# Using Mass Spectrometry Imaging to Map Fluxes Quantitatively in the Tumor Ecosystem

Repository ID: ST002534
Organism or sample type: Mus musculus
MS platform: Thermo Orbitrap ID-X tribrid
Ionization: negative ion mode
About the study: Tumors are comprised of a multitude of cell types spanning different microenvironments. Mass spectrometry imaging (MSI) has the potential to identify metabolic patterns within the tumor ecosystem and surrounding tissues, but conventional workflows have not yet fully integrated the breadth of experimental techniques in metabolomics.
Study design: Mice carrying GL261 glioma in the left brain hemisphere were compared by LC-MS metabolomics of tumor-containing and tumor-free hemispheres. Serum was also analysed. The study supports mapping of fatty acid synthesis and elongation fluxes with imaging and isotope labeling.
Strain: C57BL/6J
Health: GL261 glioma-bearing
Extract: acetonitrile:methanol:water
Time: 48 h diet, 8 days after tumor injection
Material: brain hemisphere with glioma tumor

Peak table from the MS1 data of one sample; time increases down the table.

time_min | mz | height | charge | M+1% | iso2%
6.57 | 118.014 | 2.4e4 | - | - | -
6.57 | 93.001 | 2.0e4 | - | - | -
6.57 | 543.192 | 2.0e4 | - | - | -
6.57 | 156.030 | 2.0e4 | - | - | -
6.57 | 96.977 | 1.6e4 | - | - | -
6.57 | 228.064 | 1.5e4 | - | - | -
6.57 | 159.040 | 1.4e4 | - | - | -
6.57 | 383.111 | 1.3e4 | - | - | -
6.57 | 157.123 | 1.2e4 | - | - | -
6.57 | 77.970 | 1.1e4 | - | - | -
6.57 | 350.092 | 1.0e4 | - | - | -
6.57 | 122.985 | 8.7e3 | - | - | -
6.57 | 237.124 | 6.0e3 | - | - | -
6.57 | 138.048 | 5.9e3 | - | - | -
6.60 | 114.020 | 3.2e4 | - | - | -
6.60 | 541.186 | 3.1e4 | - | - | -
6.60 | 103.059 | 3.1e4 | - | - | -
6.60 | 361.129 | 2.9e4 | - | - | -
6.60 | 538.175 | 2.7e4 | - | - | -
6.60 | 112.986 | 2.6e4 | - | - | -
6.60 | 542.189 | 2.5e4 | - | - | -
6.60 | 352.099 | 2.5e4 | - | - | -
6.60 | 117.010 | 2.4e4 | - | - | -
6.60 | 540.182 | 2.4e4 | - | - | -
6.60 | 380.101 | 2.3e4 | - | - | -
6.60 | 180.072 | 2.1e4 | - | - | -
6.60 | 539.178 | 2.1e4 | - | - | -
6.60 | 102.056 | 2.0e4 | - | - | -
6.60 | 202.043 | 1.9e4 | - | - | -
6.60 | 536.169 | 1.9e4 | - | - | -
6.60 | 537.172 | 1.9e4 | - | - | -
6.60 | 376.088 | 1.8e4 | - | - | -
6.60 | 115.004 | 1.7e4 | - | - | -
6.60 | 349.089 | 1.7e4 | - | - | -
6.60 | 306.077 | 1.7e4 | - | - | -
6.60 | 351.095 | 1.7e4 | - | - | -
6.60 | 116.054 | 1.6e4 | - | - | -
6.60 | 544.196 | 1.5e4 | - | - | -
6.60 | 375.084 | 1.2e4 | - | - | -
6.60 | 75.009 | 1.1e4 | - | - | -
